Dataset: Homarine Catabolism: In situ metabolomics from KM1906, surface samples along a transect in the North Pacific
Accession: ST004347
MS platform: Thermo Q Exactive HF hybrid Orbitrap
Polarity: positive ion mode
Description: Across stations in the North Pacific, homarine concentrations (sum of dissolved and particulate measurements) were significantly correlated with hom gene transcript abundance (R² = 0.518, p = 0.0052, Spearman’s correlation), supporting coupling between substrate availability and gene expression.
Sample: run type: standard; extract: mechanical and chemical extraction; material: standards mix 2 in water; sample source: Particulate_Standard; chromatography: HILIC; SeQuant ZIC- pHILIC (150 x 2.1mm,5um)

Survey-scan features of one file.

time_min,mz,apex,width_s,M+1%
2.42,285.103,2.9e4,5,-
2.43,233.915,1.2e5,15,-
2.43,217.089,5.2e4,51,-
2.43,360.019,4.7e4,12,-
2.43,97.040,4.5e4,6,-
2.43,170.027,4.3e4,19,-
2.43,151.012,4.0e4,19,-
2.43,178.123,3.9e4,24,-
2.43,171.102,3.2e4,7,-
2.43,99.092,3.0e4,9,-
2.45,480.170,8.1e4,12,-
2.45,314.992,7.9e4,20,-
2.45,549.081,7.1e4,14,-
2.45,103.087,5.5e4,55,-
2.45,338.068,5.2e4,19,-
2.45,103.956,5.2e4,27,-
2.45,154.086,3.8e4,5,-
2.45,294.206,3.4e4,39,-
2.46,719.206,6.2e4,16,-
2.46,262.129,4.1e4,9,-
2.46,188.948,2.2e4,7,-
2.48,510.189,6.0e4,18,-
2.48,111.081,3.1e4,5,-
2.48,126.066,2.6e4,10,-
2.49,210.017,5.6e4,11,-
2.49,392.288,5.2e4,56,-
2.49,357.967,4.9e4,15,-
2.49,227.334,4.1e4,10,-
2.49,215.143,3.3e4,11,-
2.49,234.098,3.0e4,7,-
2.51,467.175,4.3e4,10,-
2.51,73.066,3.9e4,16,-
2.51,64.017,3.9e4,41,-
2.51,147.984,3.7e4,13,-
2.51,380.079,3.2e4,22,-
2.53,200.968,6.0e4,29,-
2.53,208.170,3.9e4,38,-
2.53,101.071,3.8e4,30,-
2.53,480.049,3.3e4,13,-
2.54,432.388,4.8e4,11,-
